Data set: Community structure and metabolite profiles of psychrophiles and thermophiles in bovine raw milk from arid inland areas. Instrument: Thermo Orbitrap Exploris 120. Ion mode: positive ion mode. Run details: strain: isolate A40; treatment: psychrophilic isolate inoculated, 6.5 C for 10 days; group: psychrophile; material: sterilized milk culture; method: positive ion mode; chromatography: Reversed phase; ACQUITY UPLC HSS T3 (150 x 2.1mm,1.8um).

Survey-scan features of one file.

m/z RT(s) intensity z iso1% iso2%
191.9677 1 3.9e4 - - -
227.9444 1 4.0e4 - - -
202.4387 1 4.0e4 - - -
113.9594 1 1.2e5 - - -
330.9168 1 1.1e5 - - -
137.9644 1 7.8e4 - - -
290.4378 1 5.3e4 - - -
117.9669 1 4.8e4 - - -
201.9916 2 4.1e4 - - -
214.4471 2 5.1e4 - - -
234.4483 2 4.4e4 - - -
289.9376 2 6.7e4 - - -
313.9060 5 4.6e4 - - -
112.5199 5 1.5e5 - - -
190.9789 6 3.9e4 - - -
113.0169 6 2.7e5 - - -
236.4606 6 4.6e4 - - -
140.9919 6 3.8e4 - - -
100.5120 6 3.8e4 - - -
101.0107 6 1.7e5 - - -
292.4269 6 4.7e4 - - -
241.4529 6 4.2e4 - - -
124.9646 7 4.9e4 - - -
104.0708 7 4.4e4 - - -
204.9498 7 3.8e4 - - -
294.8635 7 5.8e4 - - -
154.4749 8 6.8e4 - - -
302.8969 8 6.2e4 - - -
136.4627 8 5.4e4 - - -
125.9725 8 5.1e4 - - -
266.9030 8 4.4e4 - - -
116.9677 8 4.8e4 - - -
426.7987 8 4.7e4 - - -
332.9169 8 4.6e4 - - -
238.4310 8 3.9e4 - - -
297.9184 8 3.8e4 - - -
112.5200 8 1.9e5 - - -
163.9653 8 1.9e5 - - -
100.9569 8 4.4e4 - - -
282.8889 8 4.3e4 - - -
158.9862 9 2.5e5 - - -
119.5280 9 2.0e5 - - -
116.9721 9 1.2e5 - - -
303.8947 9 5.3e4 - - -
285.4189 9 4.9e4 - - -
188.9607 9 4.0e4 - - -
249.9137 9 1.9e5 - - -
170.4697 9 7.1e4 - - -
138.9907 9 4.7e4 - - -
296.8629 9 3.7e4 - - -
133.9749 9 2.1e5 - - -
101.0119 9 2.0e5 - - -
125.9643 9 1.6e5 - - -
131.5337 9 8.3e4 - - -
118.9675 9 5.8e4 - - -
201.9769 9 4.4e4 - - -
177.9721 9 4.3e4 - - -
219.9470 9 4.1e4 - - -
158.9709 10 9.9e4 - - -
108.5177 10 5.8e4 - - -
295.9192 10 4.4e4 - - -
160.9839 10 4.4e4 - - -
299.8901 10 1.0e5 - - -
254.8926 10 5.1e4 - - -
187.9850 10 4.5e4 - - -
370.3558 10 4.2e4 - - -
119.9573 10 1.2e5 - - -
148.9711 10 7.5e4 - - -
176.9533 10 4.6e4 - - -
283.8764 10 4.6e4 - - -
250.9139 10 3.9e4 - - -
249.9443 10 3.9e4 - - -
169.9777 10 3.2e5 - - -
112.5201 10 2.0e5 - - -
102.5087 10 1.6e5 - - -
308.8880 10 1.5e5 - - -
280.8928 10 1.3e5 - - -
174.9572 10 6.5e4 - - -
570.7138 10 6.4e4 - - -
252.8865 10 4.5e4 - - -
306.8926 11 3.7e5 - - -
278.8975 11 3.1e5 - - -
125.9864 11 2.2e5 - - -
283.3708 11 1.4e5 - - -
120.5258 11 9.8e4 - - -
265.8866 11 6.3e4 - - -
389.8152 11 5.5e4 - - -
187.9563 11 4.4e4 - - -
292.8774 11 4.3e4 - - -
401.8392 11 3.8e4 - - -
144.9888 11 3.7e4 - - -
317.9006 11 1.2e5 - - -
217.9988 11 2.5e5 - - -
266.8839 11 2.2e5 - - -
286.9068 11 1.4e5 - - -
197.9928 11 1.1e5 - - -
158.9527 11 9.9e4 - - -
246.3707 11 7.9e4 - - -
291.3786 11 7.0e4 - - -
278.4107 11 5.7e4 - - -
256.9165 11 5.3e4 - - -
127.9672 11 4.0e4 - - -
131.9671 12 7.6e4 - - -
302.8866 12 5.9e4 - - -
138.9910 12 4.7e4 - - -
140.9920 12 4.2e4 - - -
449.8152 12 4.1e4 - - -
292.3763 12 2.0e5 - - -
270.8870 12 1.1e5 - - -
250.3969 12 5.1e4 - - -
332.8867 12 3.8e4 - - -
227.9833 12 1.9e5 - - -
254.3784 12 5.7e4 - - -
267.3851 12 4.0e4 - - -
106.5202 12 4.0e4 - - -
258.4047 12 3.8e4 - - -
270.9103 12 7.0e4 - - -
168.4725 12 5.9e4 - - -
259.4023 13 1.4e5 - - -
125.9643 13 1.1e5 - - -
113.0169 13 3.2e5 - - -
263.8908 13 6.0e4 - - -
280.8682 13 5.1e4 - - -
287.9077 13 4.2e4 - - -
397.1917 13 3.8e4 - - -
260.8862 13 3.8e4 - - -
284.9114 13 3.5e5 - - -
255.3760 13 1.7e5 - - -
273.8937 13 9.7e4 - - -
178.9765 13 3.9e4 - - -
280.9159 14 9.3e4 - - -
172.9970 14 9.1e4 - - -
113.5185 14 5.1e4 - - -
102.0132 14 7.4e4 - - -
157.9699 14 4.0e4 - - -
189.0086 14 5.2e4 - - -
301.8889 14 1.2e5 - - -
232.9806 14 5.2e4 - - -
245.8803 14 4.3e4 - - -
147.9708 15 1.3e5 - - -
217.4254 15 4.2e4 - - -
190.0039 15 1.9e5 - - -
261.8952 15 1.6e5 - - -
254.9159 15 7.5e4 - - -
285.9110 16 6.7e4 - - -
149.9808 16 6.0e4 - - -
332.9172 16 4.0e4 - - -
125.9643 16 1.2e5 - - -
257.9000 17 7.0e4 - - -
175.9421 17 4.3e4 - - -
112.9561 17 4.3e4 - - -
667.1772 17 4.3e4 - - -
112.5200 17 1.2e5 - - -
243.8844 17 1.1e5 - - -
138.4802 17 1.1e5 - - -
259.8873 17 8.6e4 - - -
260.8953 17 8.2e4 - - -
157.9942 17 3.8e4 - - -
160.9658 17 1.2e5 - - -
138.9911 17 4.8e4 - - -
246.9359 17 4.2e4 - - -
208.4201 18 5.2e4 - - -
140.9758 18 3.8e4 - - -
128.9713 18 1.8e5 - - -
146.9616 18 1.7e5 - - -
169.9980 18 1.4e5 - - -
321.8949 18 7.3e4 - - -
200.9914 18 6.7e4 - - -
135.9924 18 6.6e4 - - -
253.9082 18 1.3e5 - - -
111.9846 18 1.2e5 - - -
202.9715 18 5.8e4 - - -
281.8761 19 7.4e4 - - -
210.9331 19 4.3e4 - - -
145.9299 19 1.1e5 - - -
112.5200 19 1.0e5 - - -
262.8576 19 4.8e4 - - -
235.8709 19 5.2e4 - - -
376.8228 19 4.6e4 - - -
370.8358 20 1.4e5 - - -
101.0119 20 1.4e5 - - -
194.9828 20 1.0e5 - - -
494.8125 20 9.9e4 - - -
117.9348 20 2.4e5 - - -
174.9769 20 1.8e5 - - -
187.9604 20 1.5e5 - - -
217.0036 20 9.2e4 - - -
175.9769 20 5.6e4 - - -
177.9721 20 4.0e4 - - -
420.7889 20 3.9e4 - - -
163.9406 20 2.7e5 - - -
112.9764 20 1.3e5 - - -
286.8821 20 9.7e4 - - -
119.9754 20 4.1e4 - - -
428.7991 20 3.7e4 - - -
107.9506 21 9.9e4 - - -
353.8336 21 5.2e4 - - -
512.8231 21 7.5e4 - - -
131.9672 21 7.4e4 - - -
274.0927 21 3.9e4 - - -
